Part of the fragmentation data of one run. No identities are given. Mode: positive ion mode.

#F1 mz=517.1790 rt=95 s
517.178 / 100, 409.179 / 13, 455.140 / 13, 487.167 / 5, 456.149 / 1, 410.180 / 1

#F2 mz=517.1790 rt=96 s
487.267 / 100, 454.990 / 96, 409.253 / 77, 499.038 / 60, 499.991 / 30, 456.113 / 20, 485.432 / 13, 410.343 / 10, 507.435 / 9, 494.261 / 8, 443.271 / 7, 362.151 / 6, 465.945 / 6, 435.450 / 6, 396.025 / 6, 239.813 / 6, 482.242 / 5, 387.285 / 5, 273.167 / 5, 176.066 / 4

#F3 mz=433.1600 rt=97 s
377.063 / 100, 320.940 / 69, 322.894 / 26, 347.122 / 10, 378.062 / 9, 415.079 / 7, 416.216 / 6, 210.930 / 5

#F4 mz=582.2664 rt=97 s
495.195 / 100, 465.185 / 88, 433.159 / 56, 409.122 / 41, 387.198 / 30, 369.186 / 20, 439.133 / 13, 331.135 / 11, 377.095 / 9, 526.186 / 7, 271.205 / 5, 376.240 / 5, 196.938 / 4, 278.952 / 4, 430.096 / 4

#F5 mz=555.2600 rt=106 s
497.305 / 100, 496.241 / 58, 546.812 / 36, 493.998 / 20, 537.335 / 15, 519.182 / 13, 489.744 / 11, 468.748 / 6, 499.242 / 6, 436.347 / 5, 385.257 / 5, 123.124 / 4, 498.087 / 4

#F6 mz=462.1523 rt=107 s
445.207 / 100, 433.299 / 32, 444.503 / 29, 399.389 / 17, 453.502 / 8, 349.328 / 7, 418.138 / 7, 407.121 / 7, 381.238 / 6, 393.211 / 6, 435.223 / 5, 452.020 / 5, 390.237 / 5, 241.132 / 4, 357.423 / 4, 420.806 / 4, 120.099 / 4

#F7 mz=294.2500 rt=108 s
277.219 / 100, 249.224 / 25, 259.208 / 9

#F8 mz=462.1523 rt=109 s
445.236 / 100, 433.220 / 32, 443.928 / 32, 453.282 / 14, 444.539 / 11, 353.280 / 10, 407.131 / 9, 390.148 / 7, 381.303 / 7, 432.495 / 7, 430.380 / 6, 426.185 / 6, 445.883 / 6, 351.182 / 5, 332.377 / 5, 427.195 / 5, 402.187 / 5, 350.375 / 5, 388.214 / 5, 269.207 / 4, 456.146 / 4, 185.151 / 4, 308.299 / 4

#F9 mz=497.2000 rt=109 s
435.164 / 100, 389.203 / 67, 467.191 / 67, 333.140 / 42, 371.192 / 37, 411.128 / 34, 497.201 / 33, 379.101 / 29, 332.137 / 17, 331.135 / 14, 387.197 / 14, 434.161 / 13, 369.187 / 13, 378.100 / 12, 388.203 / 12, 410.124 / 11, 433.158 / 11, 377.096 / 9, 441.138 / 6, 315.129 / 6, 181.028 / 6, 370.192 / 6, 466.185 / 5, 117.011 / 4

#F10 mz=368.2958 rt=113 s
198.114 / 100, 350.200 / 37, 327.081 / 26, 181.028 / 25, 290.178 / 19, 142.052 / 10, 338.270 / 7, 318.172 / 6, 336.180 / 6, 358.969 / 6, 264.057 / 5, 249.790 / 5, 308.668 / 5, 221.872 / 5, 330.248 / 4

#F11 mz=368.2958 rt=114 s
350.237 / 100, 198.156 / 43, 327.163 / 34, 351.218 / 24, 341.223 / 12, 305.219 / 11, 310.124 / 10, 333.092 / 10, 322.286 / 9, 290.290 / 9, 199.138 / 8, 309.269 / 7, 291.164 / 6, 323.243 / 6, 359.847 / 5, 328.053 / 4

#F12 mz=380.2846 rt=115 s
363.135 / 100, 335.211 / 81, 362.154 / 43, 301.939 / 14, 345.366 / 13, 336.859 / 11, 358.690 / 8, 321.236 / 8, 371.783 / 8, 86.102 / 5, 364.050 / 5, 294.971 / 5, 206.167 / 5, 349.072 / 5, 225.157 / 5, 320.037 / 4, 185.151 / 4, 344.277 / 4, 360.656 / 4, 235.906 / 4, 348.260 / 4

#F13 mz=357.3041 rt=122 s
339.138 / 100, 312.300 / 98, 245.193 / 91, 340.164 / 49, 115.082 / 46, 294.258 / 25, 269.203 / 24, 133.024 / 22, 325.245 / 21, 311.279 / 19, 227.111 / 17, 209.180 / 16, 348.387 / 15, 283.287 / 14, 257.108 / 14, 309.246 / 12, 205.225 / 11, 296.203 / 9, 301.228 / 9, 321.220 / 9, 330.798 / 8, 341.013 / 8, 184.109 / 8, 271.148 / 8, 292.105 / 7, 202.239 / 7, 213.251 / 7, 315.127 / 7, 244.195 / 7, 234.254 / 7, 93.945 / 6, 161.101 / 6, 224.934 / 6, 237.227 / 6, 323.151 / 5, 337.120 / 5

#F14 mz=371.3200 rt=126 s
355.087 / 100, 259.098 / 42, 353.113 / 16, 241.242 / 12, 147.034 / 12, 129.033 / 11, 329.088 / 10, 354.403 / 9, 356.085 / 8, 326.303 / 5, 111.093 / 4

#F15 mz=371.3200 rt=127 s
355.068 / 100, 259.131 / 76, 128.973 / 24, 241.221 / 20, 353.175 / 19, 147.007 / 16, 354.213 / 12, 356.064 / 9, 111.004 / 5, 327.062 / 5, 335.234 / 4, 329.062 / 4

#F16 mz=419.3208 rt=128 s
293.256 / 100, 275.190 / 96, 301.181 / 87, 374.313 / 79, 127.102 / 68, 402.221 / 52, 401.441 / 44, 387.166 / 21, 71.066 / 18, 410.850 / 18, 277.331 / 18, 375.193 / 18, 363.338 / 15, 359.220 / 14, 270.104 / 12, 373.085 / 12, 334.714 / 11, 149.052 / 11, 211.077 / 10, 356.197 / 10, 233.197 / 10, 385.296 / 8, 339.711 / 8, 391.302 / 7, 111.135 / 7, 265.286 / 6, 253.941 / 6, 400.664 / 6, 226.844 / 6, 383.366 / 6, 119.035 / 6, 351.818 / 6, 123.039 / 6, 244.993 / 6, 338.856 / 4

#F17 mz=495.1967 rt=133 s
465.146 / 100, 409.105 / 17, 433.148 / 11, 439.119 / 8, 387.147 / 6

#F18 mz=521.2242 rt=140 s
504.239 / 100, 463.260 / 47, 503.044 / 38, 505.115 / 13, 512.344 / 10, 477.027 / 7, 485.273 / 6, 461.109 / 5, 447.164 / 5, 472.868 / 5, 425.010 / 4, 513.511 / 4

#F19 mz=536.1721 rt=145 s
299.065 / 100, 415.041 / 45, 149.046 / 43, 281.054 / 42, 167.057 / 19, 344.980 / 17, 359.032 / 15, 223.066 / 10, 221.086 / 8, 239.098 / 8, 341.022 / 5

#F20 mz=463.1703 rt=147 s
408.109 / 100, 275.011 / 33, 407.106 / 28, 276.014 / 18, 352.046 / 12, 351.044 / 9

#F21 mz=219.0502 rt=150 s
140.996 / 100, 177.115 / 17, 159.091 / 16, 191.192 / 10, 163.212 / 8, 178.056 / 5

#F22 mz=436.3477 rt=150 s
98.985 / 100, 210.951 / 14, 212.950 / 12, 206.955 / 5, 287.099 / 5, 234.927 / 5, 381.149 / 5, 228.935 / 5, 241.073 / 4

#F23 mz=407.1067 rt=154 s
351.041 / 100, 377.116 / 10, 177.013 / 6

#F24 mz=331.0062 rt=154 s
98.985 / 100, 108.045 / 52, 176.991 / 11, 175.017 / 8, 174.994 / 6

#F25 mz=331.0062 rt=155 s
253.022 / 100, 255.040 / 33, 312.882 / 24, 177.035 / 13, 321.901 / 11, 175.060 / 11, 296.079 / 5, 268.216 / 4, 313.845 / 4, 203.046 / 4

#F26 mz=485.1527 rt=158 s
455.194 / 100, 467.208 / 31, 468.218 / 21, 427.293 / 7, 442.331 / 5, 440.306 / 5, 475.764 / 5, 441.655 / 5, 411.365 / 4, 389.933 / 4

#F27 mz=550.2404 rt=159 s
463.313 / 100, 532.130 / 54, 533.252 / 31, 505.441 / 26, 465.125 / 17, 476.697 / 17, 490.481 / 12, 449.285 / 10, 221.012 / 10, 447.400 / 9, 396.054 / 9, 506.296 / 9, 518.460 / 9, 545.071 / 8, 541.456 / 8, 529.147 / 8, 535.604 / 7, 486.932 / 7, 448.022 / 6, 425.187 / 6, 469.389 / 6, 443.267 / 6, 366.366 / 6, 430.022 / 6, 241.980 / 5, 473.218 / 5, 475.926 / 4, 509.014 / 4

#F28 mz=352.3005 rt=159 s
322.034 / 100, 117.011 / 88, 147.022 / 54, 165.032 / 33, 176.019 / 32, 118.015 / 30, 148.026 / 29, 185.822 / 22, 227.195 / 21, 211.980 / 18

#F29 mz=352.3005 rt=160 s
334.320 / 100, 307.261 / 57, 322.165 / 54, 289.273 / 47, 335.264 / 43, 294.216 / 31, 282.163 / 28, 336.728 / 19, 255.130 / 19, 239.195 / 17, 324.153 / 16, 320.181 / 16, 278.173 / 13, 266.820 / 13, 177.099 / 12, 297.173 / 11, 178.104 / 10, 194.207 / 10, 316.322 / 10, 147.046 / 10, 97.087 / 8, 325.319 / 8, 131.066 / 8, 291.021 / 8, 310.102 / 7, 270.224 / 7, 228.263 / 7, 271.174 / 6, 308.052 / 6, 139.004 / 6, 329.104 / 6, 240.789 / 5, 223.242 / 5, 164.190 / 5, 322.952 / 5, 273.186 / 4

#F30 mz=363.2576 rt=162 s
247.084 / 100, 345.153 / 50, 149.148 / 37, 346.059 / 33, 316.278 / 24, 250.250 / 17, 313.300 / 16, 318.257 / 15, 327.074 / 14, 303.285 / 11, 289.237 / 8, 233.170 / 7, 279.223 / 7, 251.188 / 6, 206.020 / 6, 195.210 / 6, 274.309 / 5, 243.231 / 5, 263.223 / 5, 331.076 / 4

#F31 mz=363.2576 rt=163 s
247.089 / 100, 265.157 / 30, 250.184 / 26, 345.334 / 22, 148.997 / 21, 346.245 / 8, 354.319 / 8, 300.122 / 7, 305.353 / 7, 195.114 / 7, 327.268 / 4, 303.006 / 4

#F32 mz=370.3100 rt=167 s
353.262 / 100, 352.257 / 85, 325.292 / 78, 355.212 / 52, 314.234 / 47, 293.199 / 46, 307.208 / 34, 328.186 / 31, 312.313 / 25, 338.293 / 19, 354.427 / 17, 340.769 / 16, 197.109 / 15, 295.070 / 13, 329.168 / 13, 313.012 / 13, 177.124 / 13, 334.353 / 12, 362.697 / 12, 182.182 / 11, 326.098 / 11, 343.248 / 10, 316.288 / 9, 275.216 / 9, 255.238 / 8, 237.179 / 8, 227.090 / 8, 296.271 / 7, 300.186 / 7, 125.903 / 7, 282.013 / 6, 240.929 / 6, 330.321 / 6, 327.002 / 5, 310.345 / 5, 159.183 / 5

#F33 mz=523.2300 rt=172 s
108.046 / 100, 407.107 / 18, 505.108 / 13, 412.051 / 10, 463.171 / 5

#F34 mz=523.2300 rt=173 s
505.160 / 100, 463.188 / 59, 506.190 / 16

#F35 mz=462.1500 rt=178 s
445.221 / 100, 444.509 / 14, 407.112 / 12, 452.965 / 9, 374.012 / 6, 433.134 / 5, 429.056 / 5, 445.867 / 5

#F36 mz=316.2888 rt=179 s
307.281 / 100, 242.296 / 44, 284.029 / 19, 253.240 / 12, 258.121 / 10, 299.209 / 8, 280.276 / 8, 271.050 / 7, 197.155 / 6, 243.259 / 6, 288.255 / 6, 255.953 / 6, 221.175 / 5, 279.098 / 5, 241.132 / 5, 225.282 / 4, 189.179 / 4, 281.134 / 4, 231.102 / 4, 260.301 / 4, 257.201 / 4

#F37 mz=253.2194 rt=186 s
235.148 / 100, 207.227 / 19, 217.126 / 15, 175.034 / 6, 176.930 / 4

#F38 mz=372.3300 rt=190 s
355.927 / 100, 327.176 / 44, 356.972 / 19, 354.296 / 16, 259.191 / 15, 295.242 / 14, 309.149 / 13, 242.123 / 9, 147.028 / 8, 317.116 / 6, 336.135 / 5, 358.140 / 4, 129.068 / 4, 330.125 / 4

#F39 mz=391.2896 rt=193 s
279.088 / 100, 148.923 / 78, 113.038 / 35, 166.973 / 27, 261.032 / 25, 374.064 / 7, 373.108 / 6

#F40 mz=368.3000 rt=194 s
198.114 / 100, 327.082 / 81, 350.200 / 60, 290.179 / 31, 159.865 / 22, 236.092 / 21, 292.110 / 17, 200.055 / 16, 112.972 / 16, 286.879 / 16, 95.091 / 15

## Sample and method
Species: Mus musculus
MS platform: LTQ Orbitrap Velos
Preparation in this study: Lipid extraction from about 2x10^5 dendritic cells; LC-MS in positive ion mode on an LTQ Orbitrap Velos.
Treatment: mock inoculum
Time: 8 h
Material: dendritic cells
Method: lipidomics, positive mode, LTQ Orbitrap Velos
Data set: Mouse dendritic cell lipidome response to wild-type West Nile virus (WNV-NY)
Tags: omics, proteomics, West Nile virus
